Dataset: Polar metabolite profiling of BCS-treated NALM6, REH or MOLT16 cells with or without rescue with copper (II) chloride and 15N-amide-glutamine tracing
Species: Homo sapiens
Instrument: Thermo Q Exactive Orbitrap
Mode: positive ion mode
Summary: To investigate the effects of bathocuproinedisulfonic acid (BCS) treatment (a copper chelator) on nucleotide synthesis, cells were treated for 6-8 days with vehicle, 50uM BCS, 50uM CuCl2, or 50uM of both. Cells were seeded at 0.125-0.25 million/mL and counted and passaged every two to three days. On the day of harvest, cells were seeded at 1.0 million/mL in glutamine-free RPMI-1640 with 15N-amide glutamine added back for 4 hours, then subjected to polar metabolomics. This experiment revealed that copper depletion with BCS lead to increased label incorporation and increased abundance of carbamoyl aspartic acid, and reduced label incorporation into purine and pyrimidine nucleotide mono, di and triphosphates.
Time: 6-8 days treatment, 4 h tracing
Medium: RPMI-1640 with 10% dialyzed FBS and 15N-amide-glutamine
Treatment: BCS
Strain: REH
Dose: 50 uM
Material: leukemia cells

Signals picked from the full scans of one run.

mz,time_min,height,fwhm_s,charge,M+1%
120.066,4.77,2.0e6,16,-,-
83.060,4.77,1.7e6,20,-,-
125.071,4.77,1.4e6,55,-,-
241.064,4.77,1.4e6,10,-,-
136.087,4.77,1.3e6,12,-,-
154.098,4.77,1.3e6,10,-,-
74.097,4.77,1.3e6,6,-,-
155.093,4.77,1.3e6,10,-,-
309.064,4.77,1.2e6,13,-,-
127.087,4.77,1.1e6,10,-,-
110.071,4.77,1.1e6,12,-,-
126.066,4.77,1.1e6,12,-,-
156.077,4.77,1.0e6,12,-,-
125.090,4.81,3.9e6,26,-,-
120.066,4.81,1.3e6,9,-,-
166.086,4.86,9.7e6,20,1,10
175.110,4.86,1.2e6,28,-,-
176.114,4.89,1.3e7,28,-,-
129.105,4.89,9.1e6,20,-,-
120.081,4.89,5.2e6,20,1,6
201.087,5.01,1.4e6,43,-,-
220.118,5.01,1.1e6,77,-,-
83.060,5.03,1.4e6,16,-,-
148.061,5.06,8.4e6,35,1,6
186.076,5.06,3.5e6,26,1,8
85.076,5.10,3.2e6,12,1,5
481.048,5.10,1.2e6,10,-,-
132.102,5.18,4.3e6,7,-,-
85.076,5.25,1.7e6,4,-,-
86.096,5.25,1.5e6,7,-,-
255.043,5.27,8.0e6,16,1,10
173.092,5.27,6.7e6,20,-,-
241.027,5.27,2.1e6,57,1,10
140.082,5.27,1.3e6,7,-,-
129.066,5.30,1.1e6,23,-,-
111.055,5.30,1.0e6,23,-,-
83.060,5.32,1.2e6,23,-,-
139.119,5.37,6.4e6,12,-,-
89.997,5.39,1.0e6,72,-,-
86.096,5.44,3.0e6,14,-,-
414.005,5.56,1.3e8,77,1,18
809.974,5.56,2.8e7,77,1,36
192.087,5.56,3.1e6,39,1,8
89.997,5.56,1.3e6,19,-,-
378.967,5.59,1.9e6,77,-,-
85.076,5.64,1.4e6,6,-,-
215.066,5.68,1.3e6,13,1,11
415.097,5.76,7.5e6,12,1,17
814.930,5.76,5.6e6,16,1,35
418.960,5.76,5.5e6,16,-,-
287.086,5.76,2.7e6,13,1,12
204.123,5.76,1.9e6,28,-,-
118.086,5.76,1.7e6,7,-,-
127.062,5.76,1.5e6,15,1,5
271.038,5.76,1.1e6,13,1,14
301.048,5.78,4.3e6,17,1,12
438.059,5.78,2.5e6,13,1,20
144.982,5.78,2.4e6,52,1,4
431.092,5.78,1.8e6,13,1,18
364.988,5.78,1.3e6,100,-,-
245.076,5.78,1.1e6,12,-,-
132.102,5.83,2.9e7,10,1,7
139.119,5.83,1.3e7,10,-,-
118.086,5.83,2.9e6,15,1,6
92.110,5.83,2.6e6,22,-,-
86.097,5.90,6.9e6,25,1,6
140.082,5.90,1.4e6,54,-,-
284.069,5.93,4.8e6,41,-,-
85.076,5.95,6.9e6,10,1,4
263.075,5.95,1.5e6,30,1,14
231.097,5.97,1.3e6,49,-,-
156.072,6.05,2.8e6,6,-,-
124.087,6.10,6.4e7,29,1,0
125.090,6.10,4.5e6,25,-,-
98.071,6.12,1.1e7,12,1,4
81.045,6.12,1.5e6,51,-,-
83.060,6.12,1.4e6,73,-,-
126.103,6.14,2.7e6,10,-,-
128.118,6.14,2.4e6,6,-,-
87.092,6.14,2.4e6,6,-,-
112.087,6.14,2.3e6,12,-,-
101.071,6.14,2.1e6,12,-,-
103.087,6.14,2.0e6,9,-,-
119.082,6.14,1.9e6,9,-,-
153.114,6.14,1.6e6,10,-,-
111.092,6.14,1.3e6,6,-,-
151.098,6.14,1.2e6,33,-,-
110.071,6.14,1.2e6,10,-,-
97.076,6.14,1.0e6,12,-,-
192.051,6.22,1.3e6,32,-,-
203.103,6.24,6.2e6,41,1,8
156.072,6.26,1.5e7,15,-,-
120.066,6.26,1.1e7,28,-,-
150.059,6.26,1.0e7,19,1,6
138.049,6.26,4.7e6,22,-,-
133.032,6.26,3.7e6,20,1,6
188.071,6.26,3.1e6,22,1,12
90.055,6.26,1.9e6,29,-,-
171.149,6.29,2.3e6,439,-,-
102.055,6.34,1.2e7,10,1,4
85.076,6.36,5.5e6,6,-,-
102.055,6.39,1.3e7,12,1,4
222.097,6.41,1.3e6,26,-,-
217.045,6.46,1.0e6,10,-,-
156.072,6.48,7.3e6,6,-,-
85.076,6.48,7.0e6,4,-,-
141.066,6.51,3.7e6,19,1,6
159.077,6.51,2.8e6,17,-,-
102.055,6.56,1.0e7,20,-,-
232.081,6.58,1.3e6,39,1,10
146.118,6.63,4.7e6,7,-,-
85.076,6.68,6.3e6,7,-,-
146.118,6.75,7.1e6,9,1,7
158.154,7.02,1.6e6,24,1,9
85.076,7.07,2.4e6,6,-,-
120.066,7.09,3.5e7,28,1,5
124.100,7.14,1.8e6,25,-,-
118.086,7.17,3.5e6,21,1,6
197.001,7.17,1.0e6,22,1,5
116.071,7.19,4.9e7,7,-,-
287.086,7.19,2.0e6,15,1,12
157.061,7.27,7.2e6,6,1,6
257.076,7.27,5.6e6,9,1,11
85.076,7.27,4.3e6,6,-,-
139.050,7.27,4.0e6,9,-,-
273.071,7.27,1.1e6,12,-,-
122.085,7.29,1.4e7,13,-,-
194.049,7.29,4.8e6,9,1,5
118.086,7.29,2.8e6,7,-,-
303.081,7.29,1.9e6,9,1,17
192.051,7.29,1.6e6,10,-,-
276.070,7.29,1.5e6,9,1,12
127.050,7.29,1.4e6,9,-,-
282.082,7.29,1.1e6,9,-,-
167.082,7.29,1.1e6,15,-,-
275.087,7.31,6.8e6,15,1,10
126.103,7.34,5.4e6,4,-,-
128.118,7.34,5.3e6,6,-,-
87.092,7.34,4.8e6,6,-,-
112.087,7.34,4.0e6,6,-,-
103.087,7.34,3.9e6,6,-,-
153.114,7.34,3.2e6,4,-,-
101.071,7.34,2.9e6,6,-,-
119.082,7.34,2.8e6,7,-,-
111.092,7.34,2.6e6,6,-,-
284.069,7.34,2.6e6,7,1,15
151.098,7.34,1.9e6,6,-,-
110.071,7.34,1.8e6,6,-,-
97.076,7.34,1.5e6,6,-,-
130.098,7.34,1.3e6,7,-,-
146.081,7.34,1.3e6,6,-,-
122.072,7.34,1.1e6,6,-,-
116.071,7.36,9.1e7,10,1,0
117.074,7.36,5.1e6,15,1,7
70.065,7.36,1.7e6,19,1,7
98.071,7.41,2.0e7,16,-,-
247.092,7.41,1.7e6,18,1,10
191.103,7.41,1.7e6,19,-,-
163.098,7.41,1.6e6,66,1,10
99.079,7.41,1.4e6,6,-,-
378.138,7.44,3.5e6,15,1,16
126.103,7.51,3.2e6,6,-,-
112.087,7.51,2.3e6,6,-,-
111.092,7.51,1.9e6,6,-,-
128.118,7.51,1.8e6,6,-,-
153.114,7.51,1.8e6,6,-,-
151.098,7.51,1.7e6,6,-,-
137.082,7.51,1.3e6,55,-,-
122.072,7.51,1.3e6,4,-,-
263.075,7.54,2.4e7,21,1,11
192.109,7.54,1.0e7,13,-,-
256.092,7.54,9.8e6,18,1,11
182.081,7.54,8.6e6,13,1,10
136.076,7.54,3.3e6,7,1,8
165.055,7.54,2.5e6,12,1,8
245.065,7.56,8.0e6,19,1,11
145.100,7.56,3.1e6,9,-,-
174.085,7.56,2.6e6,10,-,-
382.133,7.56,1.7e6,25,1,17
285.057,7.56,1.6e6,21,1,9
130.068,7.56,1.2e6,10,-,-
212.103,7.56,1.1e6,10,1,11
115.039,7.56,1.1e6,15,-,-
123.044,7.56,1.1e6,7,-,-
206.102,7.56,1.1e6,15,1,11
171.077,7.58,1.7e6,13,-,-
189.087,7.61,3.9e6,15,1,7
102.055,7.61,2.2e6,12,-,-
100.063,7.63,1.5e6,25,-,-
81.045,7.66,1.7e6,31,-,-
99.079,7.66,1.6e6,16,-,-
85.076,7.73,1.0e7,9,1,4
103.087,7.73,2.0e6,16,-,-
87.092,7.73,1.5e6,16,-,-
101.071,7.73,1.4e6,18,-,-
119.082,7.73,1.1e6,16,-,-
162.113,7.76,4.8e6,15,1,8
146.118,7.83,2.7e6,12,1,6
278.086,7.83,1.2e6,21,1,11
404.128,7.83,1.0e6,25,1,16
208.045,7.86,1.7e6,36,-,-
156.029,7.86,1.3e6,24,1,7
74.097,7.86,1.0e6,19,-,-
85.076,7.93,7.5e6,6,-,-
140.082,7.96,2.5e6,58,-,-
274.103,7.96,2.3e6,19,-,-
229.082,7.96,1.1e6,12,1,8
232.081,7.96,1.1e6,28,-,-
166.053,8.00,1.6e6,6,-,-
116.071,8.03,1.3e7,6,1,5
120.066,8.03,1.0e7,6,-,-
124.087,8.05,1.1e8,66,1,0
125.090,8.05,7.7e6,71,-,-
179.093,8.05,1.3e6,80,1,12
125.084,8.05,1.2e6,64,-,-
250.105,8.10,3.0e6,15,1,10
85.076,8.10,2.2e6,6,-,-
329.060,8.10,1.3e6,10,1,12
99.079,8.13,2.5e6,19,-,-
100.063,8.13,1.7e6,21,-,-
156.077,8.13,1.4e6,7,-,-
99.075,8.13,1.3e6,19,-,-
149.082,8.13,1.2e6,10,-,-
153.077,8.13,1.1e6,10,-,-
120.066,8.18,1.6e7,6,-,-
166.054,8.18,7.3e6,12,1,6
225.048,8.18,1.8e6,10,-,-
74.097,8.18,1.6e6,6,-,-
203.067,8.23,7.1e7,10,1,7
185.056,8.23,3.3e7,13,1,8
306.128,8.23,2.4e7,13,1,11
167.045,8.23,1.6e7,6,1,8
137.035,8.23,1.4e7,6,1,7
155.045,8.23,4.1e6,15,1,6
204.087,8.23,3.0e6,12,1,11
187.072,8.23,2.3e6,12,-,-
139.050,8.23,1.9e6,6,-,-
344.089,8.23,1.7e6,10,1,18
121.040,8.23,1.3e6,6,-,-
178.071,8.27,4.8e6,10,1,6
319.004,8.30,4.8e6,15,1,10
260.076,8.30,1.8e6,19,-,-
247.057,8.30,1.1e6,9,-,-
98.071,8.32,2.0e7,6,-,-
217.082,8.32,5.1e6,13,1,6
323.011,8.32,3.9e6,15,1,8
390.113,8.32,3.2e6,18,-,-
392.107,8.32,2.2e6,10,1,19
81.045,8.32,1.1e6,10,-,-
192.051,8.45,9.0e7,22,1,7
275.087,8.45,2.9e6,29,-,-
173.056,8.45,1.1e6,21,-,-
98.071,8.47,1.8e7,6,-,-
202.035,8.47,9.7e6,7,1,7
250.092,8.47,3.9e6,31,1,11
257.076,8.47,3.9e6,18,1,12
230.027,8.47,3.7e6,18,-,-
294.081,8.47,2.6e6,19,-,-
359.071,8.47,2.4e6,10,1,17
319.076,8.47,2.3e6,13,-,-
304.065,8.47,2.0e6,13,1,10
322.075,8.47,1.6e6,19,-,-
276.070,8.47,1.5e6,19,1,10
214.032,8.47,1.2e6,19,-,-
130.050,8.47,1.1e6,31,-,-
277.102,8.47,1.1e6,19,-,-
264.071,8.47,1.0e6,18,-,-
104.071,8.52,1.8e6,12,-,-
162.076,8.52,1.5e6,19,-,-
210.061,8.52,1.2e6,19,-,-
209.077,8.52,1.1e6,19,-,-
165.087,8.55,1.7e7,18,-,-
74.097,8.55,2.8e6,13,-,-
148.061,8.55,2.4e6,18,-,-
191.067,8.55,1.7e6,21,-,-
166.071,8.55,1.4e6,18,-,-
147.029,8.55,1.3e6,15,-,-
150.076,8.55,1.1e6,15,-,-
174.040,8.59,5.9e6,19,-,-
232.042,8.59,3.2e6,16,1,6
194.066,8.59,2.5e6,18,-,-
263.086,8.59,2.3e6,16,-,-
190.035,8.59,2.2e6,19,-,-
238.092,8.59,1.7e6,16,-,-
244.081,8.59,1.5e6,12,-,-
208.082,8.59,1.2e6,18,-,-
220.101,8.59,1.0e6,18,-,-
247.092,8.64,6.2e6,6,1,10
185.092,8.64,4.5e6,6,-,-
249.107,8.64,3.4e6,6,-,-
293.097,8.64,3.3e6,19,-,-
201.087,8.64,3.0e6,7,-,-
713.063,8.64,2.6e6,9,-,-
711.066,8.64,2.6e6,9,-,-
191.103,8.64,2.4e6,6,-,-
715.060,8.64,2.3e6,9,-,-
231.097,8.64,2.3e6,7,-,-
239.066,8.64,1.5e6,6,-,-
717.057,8.64,1.4e6,9,-,-
221.113,8.64,1.3e6,6,-,-
709.069,8.64,1.2e6,9,-,-
292.113,8.64,1.2e6,6,-,-
338.049,8.64,1.2e6,7,-,-
445.977,8.64,1.1e6,6,-,-
132.066,8.67,1.1e8,7,1,6
203.067,8.67,3.7e7,7,1,7
120.066,8.67,3.3e7,7,1,4
125.076,8.67,1.2e7,6,-,-
219.097,8.67,1.1e7,18,-,-
212.095,8.67,8.6e6,21,1,8
233.076,8.67,7.8e6,15,1,6
102.055,8.67,6.1e6,13,1,4
116.071,8.67,4.1e6,7,1,7
167.045,8.67,2.8e6,9,-,-
344.107,8.67,2.3e6,9,1,13
118.086,8.67,2.3e6,7,-,-
74.060,8.67,2.2e6,7,-,-
225.048,8.67,2.1e6,13,-,-
215.066,8.67,1.9e6,15,1,9
412.116,8.67,1.6e6,6,-,-
107.066,8.67,1.4e6,6,-,-
78.067,8.67,1.1e6,6,-,-
171.113,8.67,1.0e6,21,-,-
86.060,8.69,3.0e6,7,-,-
124.087,8.72,1.3e8,7,-,-
98.071,8.74,1.7e7,6,-,-
258.109,8.81,4.2e8,10,1,9
441.162,8.81,2.2e7,6,1,22
132.077,8.81,1.2e7,6,1,5
120.066,8.81,7.7e6,6,-,-
280.091,8.81,3.0e6,10,1,10
104.107,8.81,2.9e6,6,-,-
125.000,8.81,2.6e6,10,-,-
184.074,8.81,2.6e6,10,1,7
122.097,8.81,1.1e6,23,-,-
141.999,8.81,1.0e6,7,-,-
259.107,8.84,1.4e6,13,-,-
124.087,8.86,9.6e7,4,-,-
140.082,8.86,1.0e6,10,-,-
90.055,8.89,2.2e6,9,-,-
247.092,8.89,2.1e6,12,1,17
116.071,8.89,1.7e6,12,-,-
130.063,8.91,2.4e6,10,1,5
231.097,8.91,1.1e6,19,-,-
94.062,8.94,4.6e6,7,-,-
90.055,8.94,4.2e6,6,-,-
74.097,8.94,2.4e6,9,-,-
165.088,9.01,1.0e7,16,-,-
329.144,9.01,8.9e6,12,1,12
156.077,9.01,8.1e6,16,1,6
345.055,9.01,4.4e6,13,1,14
275.087,9.01,1.6e6,16,-,-
355.067,9.01,1.3e6,22,1,17
118.079,9.01,1.1e6,13,-,-
367.037,9.01,1.1e6,10,1,10
170.058,9.03,1.3e7,12,1,5
249.107,9.03,4.6e6,31,1,10
118.086,9.03,2.9e6,18,1,7
348.069,9.03,1.5e6,10,1,10
226.180,9.03,1.2e6,18,-,-
146.093,9.06,2.9e6,10,-,-
664.115,9.11,1.2e7,12,1,25
104.107,9.13,1.7e7,22,1,5
147.077,9.13,6.9e6,7,-,-
171.077,9.13,6.3e6,7,-,-
124.087,9.16,7.3e7,6,-,-
84.044,9.18,2.1e7,7,-,-
148.061,9.18,3.3e6,17,-,-
110.027,9.18,1.9e6,20,-,-
126.022,9.23,5.9e7,15,1,2
131.052,9.23,2.3e7,7,1,9
147.077,9.23,1.3e7,6,1,17
251.036,9.23,2.7e6,12,-,-
148.074,9.25,5.5e8,13,1,6
130.050,9.25,4.4e8,17,1,5
131.047,9.25,1.0e8,17,1,5
84.044,9.25,2.3e7,12,1,4
102.068,9.25,7.8e6,9,1,5
278.086,9.25,2.8e6,26,1,9
201.051,9.25,1.4e6,13,-,-
232.081,9.25,1.3e6,13,-,-
218.066,9.28,1.8e6,13,-,-
147.077,9.30,1.2e7,6,1,12
177.040,9.30,1.1e7,19,-,-
233.076,9.30,5.6e6,12,1,8
209.077,9.30,1.7e6,25,-,-
268.102,9.30,1.4e6,12,-,-
148.027,9.30,1.2e6,10,-,-
219.061,9.30,1.2e6,13,-,-
133.061,9.32,6.6e7,6,-,-
90.055,9.32,2.3e6,7,-,-
95.013,9.32,1.2e6,10,-,-
124.087,9.40,1.5e8,9,1,7
98.071,9.40,1.9e7,4,-,-
125.084,9.40,1.6e6,9,-,-
140.082,9.40,1.2e6,6,-,-
133.061,9.45,8.2e7,7,1,4
263.086,9.45,4.9e7,7,1,9
361.056,9.45,8.9e6,16,1,14
87.055,9.45,5.3e6,6,-,-
